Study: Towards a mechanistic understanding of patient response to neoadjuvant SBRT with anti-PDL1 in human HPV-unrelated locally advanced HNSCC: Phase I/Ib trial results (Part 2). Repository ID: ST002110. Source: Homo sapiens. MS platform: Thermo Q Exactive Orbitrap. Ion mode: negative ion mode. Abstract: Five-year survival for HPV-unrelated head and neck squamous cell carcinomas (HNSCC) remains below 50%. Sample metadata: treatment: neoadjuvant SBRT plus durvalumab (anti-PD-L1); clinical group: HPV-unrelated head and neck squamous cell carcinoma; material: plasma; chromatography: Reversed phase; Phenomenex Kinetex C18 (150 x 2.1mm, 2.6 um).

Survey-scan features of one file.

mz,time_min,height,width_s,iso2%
217.047,2.22,4.0e4,16,-
210.065,2.22,3.9e4,18,-
230.068,2.22,3.9e4,16,-
96.031,2.22,3.9e4,16,-
218.068,2.22,3.8e4,16,-
136.998,2.22,3.8e4,13,-
195.054,2.22,3.5e4,10,-
236.032,2.22,3.4e4,4,-
209.046,2.22,3.4e4,15,-
260.069,2.22,3.4e4,3,-
247.048,2.22,3.4e4,14,-
181.015,2.22,3.2e4,11,-
295.807,2.22,3.2e4,9,-
277.059,2.22,3.2e4,2,-
253.809,2.22,3.1e4,15,-
139.014,2.22,2.9e4,8,-
127.016,2.22,4.9e4,6,-
178.049,2.22,3.0e4,9,-
125.009,2.22,2.9e4,5,-
203.068,2.22,2.7e4,7,-
178.024,2.22,2.5e4,6,-
365.218,2.23,1.3e5,14,-
305.197,2.23,9.8e4,13,-
173.057,2.23,7.2e4,19,-
238.084,2.23,7.1e4,18,-
175.044,2.23,5.4e4,16,-
212.068,2.23,5.1e4,18,-
269.212,2.23,4.2e4,1,-
226.036,2.23,4.2e4,13,-
194.021,2.23,4.0e4,11,-
189.028,2.23,3.9e4,19,-
249.089,2.23,3.5e4,19,-
247.073,2.23,3.5e4,6,-
212.021,2.23,3.3e4,8,-
239.032,2.23,3.1e4,4,-
262.048,2.23,2.9e4,3,-
279.111,2.23,2.4e4,2,-
154.027,2.24,1.4e5,3,-
193.026,2.24,1.1e5,16,-
192.031,2.24,8.9e4,16,-
185.033,2.24,7.7e4,18,-
209.021,2.24,6.3e4,13,-
132.043,2.24,5.3e4,11,-
224.032,2.24,4.3e4,16,-
220.062,2.24,4.0e4,18,-
172.014,2.24,2.9e4,8,-
268.059,2.24,2.7e4,15,-
276.064,2.24,2.4e4,3,-
249.053,2.25,4.0e4,16,-
196.038,2.25,3.8e4,17,-
391.316,2.25,3.5e4,2,-
214.048,2.25,3.1e4,5,-
208.037,2.25,7.1e4,16,-
187.049,2.26,8.5e4,18,-
194.034,2.26,6.1e4,13,-
197.154,2.26,5.4e4,2,-
185.065,2.26,4.6e4,15,-
169.034,2.26,4.4e4,18,-
198.029,2.26,4.1e4,19,-
249.064,2.26,3.5e4,18,-
180.018,2.26,3.4e4,4,-
164.028,2.26,3.2e4,11,-
198.061,2.26,3.1e4,20,-
175.049,2.26,2.8e4,10,-
222.053,2.26,1.2e5,18,-
181.051,2.28,1.3e5,18,-
134.058,2.28,8.1e4,19,-
154.040,2.28,7.4e4,17,-
263.080,2.28,3.8e4,19,-
211.049,2.28,3.5e4,19,-
366.220,2.28,2.9e4,4,-
183.030,2.29,1.8e5,18,-
175.061,2.29,1.8e5,19,-
154.027,2.29,1.8e5,2,-
223.073,2.29,1.7e5,16,-
227.068,2.29,1.3e5,19,-
133.039,2.29,1.3e5,19,-
156.056,2.29,1.2e5,19,-
165.020,2.29,1.2e5,16,-
201.052,2.29,9.8e4,18,-
187.025,2.29,9.5e4,19,-
239.068,2.29,9.1e4,16,-
214.073,2.29,9.0e4,19,-
171.050,2.29,8.5e4,18,-
185.154,2.29,8.3e4,1,-
188.020,2.29,8.3e4,17,-
168.043,2.29,7.9e4,18,-
115.029,2.29,7.8e4,22,-
182.010,2.29,7.8e4,12,-
172.051,2.29,6.9e4,13,-
156.007,2.29,6.7e4,17,-
140.012,2.29,6.2e4,10,-
226.073,2.29,6.0e4,18,-
197.021,2.29,6.0e4,16,-
212.045,2.29,5.5e4,12,-
173.009,2.29,5.4e4,16,-
226.084,2.29,5.3e4,17,-
266.080,2.29,5.0e4,18,-
250.048,2.29,5.0e4,18,-
156.038,2.29,5.0e4,16,-
